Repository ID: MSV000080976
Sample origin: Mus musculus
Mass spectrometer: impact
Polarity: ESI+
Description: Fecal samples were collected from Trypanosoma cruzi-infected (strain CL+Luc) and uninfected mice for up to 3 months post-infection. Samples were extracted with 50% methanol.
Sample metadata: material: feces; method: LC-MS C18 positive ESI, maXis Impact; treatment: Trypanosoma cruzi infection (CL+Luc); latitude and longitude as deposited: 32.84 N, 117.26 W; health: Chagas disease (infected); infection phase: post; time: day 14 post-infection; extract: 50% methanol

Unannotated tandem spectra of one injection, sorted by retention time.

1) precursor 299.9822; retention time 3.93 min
<pre>
[177.0164, 43]
[189.9679, 21]
[193.9770, 30]
[203.0324, 8]
[207.9786, 43]
[225.9888, 66]
[235.0036, 100]
[236.0075, 16]
[243.9990, 82]
[281.0083, 26]
</pre>

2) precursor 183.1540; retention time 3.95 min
<pre>
[72.0876, 100]
[97.9744, 10]
[120.9622, 4]
[142.9903, 5]
[156.9786, 6]
[158.9722, 5]
[174.9888, 16]
[175.9864, 5]
[176.9840, 6]
</pre>

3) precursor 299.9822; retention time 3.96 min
<pre>
[177.0150, 27]
[189.9679, 19]
[193.9773, 17]
[207.9774, 39]
[225.9902, 60]
[235.0038, 100]
[236.0086, 14]
[236.9994, 8]
[243.9998, 79]
[281.0069, 13]
</pre>

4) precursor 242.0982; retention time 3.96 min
<pre>
[94.0463, 8]
[122.0411, 15]
[137.0647, 100]
[160.9958, 16]
[179.0057, 39]
[197.0163, 39]
[211.0316, 6]
[215.0252, 25]
[216.0337, 6]
[229.0908, 12]
</pre>

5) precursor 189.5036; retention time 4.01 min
<pre>
[163.9977, 80]
[164.0200, 100]
[173.0024, 96]
[177.0168, 39]
[178.0169, 47]
</pre>

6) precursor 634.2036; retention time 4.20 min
<pre>
[518.2291, 4]
[520.2724, 4]
[522.2479, 3]
[534.2214, 17]
[535.2249, 5]
[536.2372, 100]
[537.2419, 30]
[538.2375, 9]
[554.2473, 10]
[555.2518, 3]
</pre>

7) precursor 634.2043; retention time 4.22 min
<pre>
[518.2288, 4]
[520.2676, 4]
[522.2458, 4]
[534.2202, 16]
[535.2246, 4]
[536.2368, 100]
[537.2397, 34]
[538.2375, 9]
[554.2471, 8]
[555.2514, 3]
</pre>

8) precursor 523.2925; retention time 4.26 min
<pre>
[70.0729, 14]
[86.1032, 6]
[120.0859, 32]
[175.0915, 5]
[233.1683, 11]
[261.1638, 7]
[263.1436, 100]
[264.1473, 19]
[395.4879, 8]
[521.3177, 5]
</pre>

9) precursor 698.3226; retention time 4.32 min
<pre>
[450.1719, 85]
[451.1777, 27]
[536.2385, 32]
[573.2396, 13]
[574.2436, 13]
[638.1768, 33]
[656.1865, 100]
[657.1877, 28]
[658.1843, 10]
[698.3204, 50]
</pre>

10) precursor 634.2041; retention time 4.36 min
<pre>
[506.1969, 4]
[518.2254, 5]
[522.2504, 4]
[534.2217, 11]
[536.2369, 100]
[537.2416, 33]
[538.2380, 10]
[554.2474, 9]
[555.2511, 4]
[583.7597, 4]
</pre>

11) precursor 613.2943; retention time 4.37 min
<pre>
[343.1687, 66]
[344.1738, 31]
[365.1507, 100]
[366.1555, 33]
[462.2696, 42]
[490.2337, 31]
[536.2377, 78]
[537.2389, 25]
[591.3209, 33]
[613.3024, 67]
</pre>

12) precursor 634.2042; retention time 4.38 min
<pre>
[500.2160, 3]
[518.2310, 5]
[520.2694, 4]
[522.2502, 5]
[534.2212, 8]
[536.2371, 100]
[537.2409, 35]
[538.2375, 10]
[554.2479, 10]
[555.2523, 3]
</pre>

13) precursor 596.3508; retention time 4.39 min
<pre>
[337.2560, 6]
[343.1686, 49]
[344.1754, 100]
[345.1789, 39]
[462.2697, 14]
[468.2514, 19]
[469.2570, 19]
[470.2664, 24]
[593.3336, 31]
[594.3374, 16]
</pre>

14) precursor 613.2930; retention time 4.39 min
<pre>
[343.1693, 59]
[365.1501, 100]
[366.1556, 32]
[462.2698, 100]
[463.2738, 31]
[502.2610, 31]
[520.2717, 35]
[536.2385, 83]
[591.3188, 37]
[613.3018, 76]
</pre>

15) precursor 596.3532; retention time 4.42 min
<pre>
[337.2562, 14]
[343.1689, 48]
[344.1757, 100]
[345.1789, 37]
[462.2697, 33]
[468.2513, 19]
[469.2583, 19]
[470.2660, 22]
[593.3344, 29]
[594.3378, 17]
</pre>

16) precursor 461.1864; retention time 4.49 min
<pre>
[126.0274, 14]
[130.0546, 13]
[137.0645, 15]
[228.0516, 10]
[323.0962, 11]
[373.1451, 23]
[373.6548, 11]
[384.1547, 10]
[393.1561, 12]
[461.1836, 100]
</pre>

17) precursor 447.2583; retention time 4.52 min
<pre>
[110.0754, 8]
[124.0818, 8]
[135.1236, 4]
[140.1117, 6]
[253.1962, 6]
[351.1877, 5]
[375.2383, 100]
[376.2411, 24]
[445.2591, 6]
[447.2613, 98]
</pre>

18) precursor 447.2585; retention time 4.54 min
<pre>
[110.0763, 6]
[137.0650, 6]
[253.1965, 5]
[271.2114, 4]
[351.1862, 7]
[369.1998, 7]
[375.2389, 100]
[376.2415, 20]
[445.2570, 4]
[447.2596, 96]
</pre>

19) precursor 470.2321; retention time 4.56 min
<pre>
[148.0114, 10]
[156.0814, 13]
[180.1079, 13]
[225.1657, 12]
[287.1412, 10]
[345.1469, 100]
[346.1490, 29]
[347.1595, 12]
[369.2031, 9]
[468.2978, 12]
</pre>

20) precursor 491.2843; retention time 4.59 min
<pre>
[120.0865, 5]
[233.1680, 11]
[247.0923, 6]
[351.1852, 17]
[369.1985, 24]
[419.2644, 88]
[420.2650, 14]
[421.2726, 7]
[489.3217, 12]
[491.2847, 100]
</pre>

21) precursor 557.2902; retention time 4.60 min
<pre>
[126.0270, 14]
[144.1065, 17]
[148.0088, 82]
[373.2015, 19]
[428.2095, 16]
[432.2785, 30]
[498.2149, 31]
[554.2473, 46]
[555.2521, 24]
[557.2894, 100]
</pre>

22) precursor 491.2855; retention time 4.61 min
<pre>
[233.1662, 5]
[333.1784, 4]
[351.1863, 12]
[367.1346, 9]
[369.1978, 14]
[387.1941, 4]
[419.2642, 69]
[420.2695, 16]
[489.3139, 5]
[491.2847, 100]
</pre>

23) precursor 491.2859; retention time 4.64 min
<pre>
[287.1696, 17]
[351.1888, 23]
[367.1331, 36]
[368.1407, 25]
[369.1990, 26]
[405.1965, 33]
[419.2664, 52]
[423.2063, 20]
[469.2137, 29]
[491.2855, 100]
</pre>

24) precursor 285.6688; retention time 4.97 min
<pre>
[105.0755, 15]
[159.1218, 22]
[187.1099, 15]
[197.1123, 18]
[206.1184, 42]
[215.1239, 82]
[224.1289, 100]
[233.1336, 33]
[269.1100, 16]
[271.1257, 17]
</pre>

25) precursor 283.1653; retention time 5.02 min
<pre>
[105.0759, 26]
[119.0899, 20]
[143.0586, 17]
[159.1218, 29]
[187.1111, 21]
[200.1182, 25]
[206.1189, 52]
[215.1237, 69]
[224.1292, 100]
[233.1330, 35]
</pre>

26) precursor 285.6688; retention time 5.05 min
<pre>
[105.0750, 12]
[159.1216, 18]
[161.1363, 12]
[187.1114, 15]
[196.1149, 12]
[200.1189, 15]
[206.1192, 40]
[215.1240, 63]
[224.1292, 100]
[233.1346, 26]
</pre>

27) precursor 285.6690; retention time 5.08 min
<pre>
[105.0751, 13]
[159.1213, 14]
[187.1102, 12]
[197.1120, 17]
[200.1202, 14]
[206.1189, 30]
[215.1245, 61]
[223.1217, 18]
[224.1291, 100]
[233.1343, 31]
</pre>

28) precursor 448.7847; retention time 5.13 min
<pre>
[105.0758, 6]
[133.1057, 6]
[159.1217, 14]
[355.2674, 22]
[356.2691, 6]
[411.2240, 8]
[429.2345, 28]
[430.2353, 11]
[446.2820, 8]
[447.2442, 100]
</pre>

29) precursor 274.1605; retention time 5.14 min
<pre>
[133.1069, 23]
[135.1213, 21]
[159.1212, 34]
[196.0996, 22]
[203.1055, 22]
[206.1189, 37]
[215.1223, 68]
[224.1289, 100]
[233.1358, 30]
[234.9569, 44]
</pre>

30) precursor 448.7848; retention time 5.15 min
<pre>
[159.1213, 12]
[161.1370, 9]
[355.2669, 26]
[356.2684, 9]
[373.2751, 7]
[411.2232, 8]
[429.2325, 26]
[430.2354, 7]
[446.2775, 7]
[447.2442, 100]
</pre>
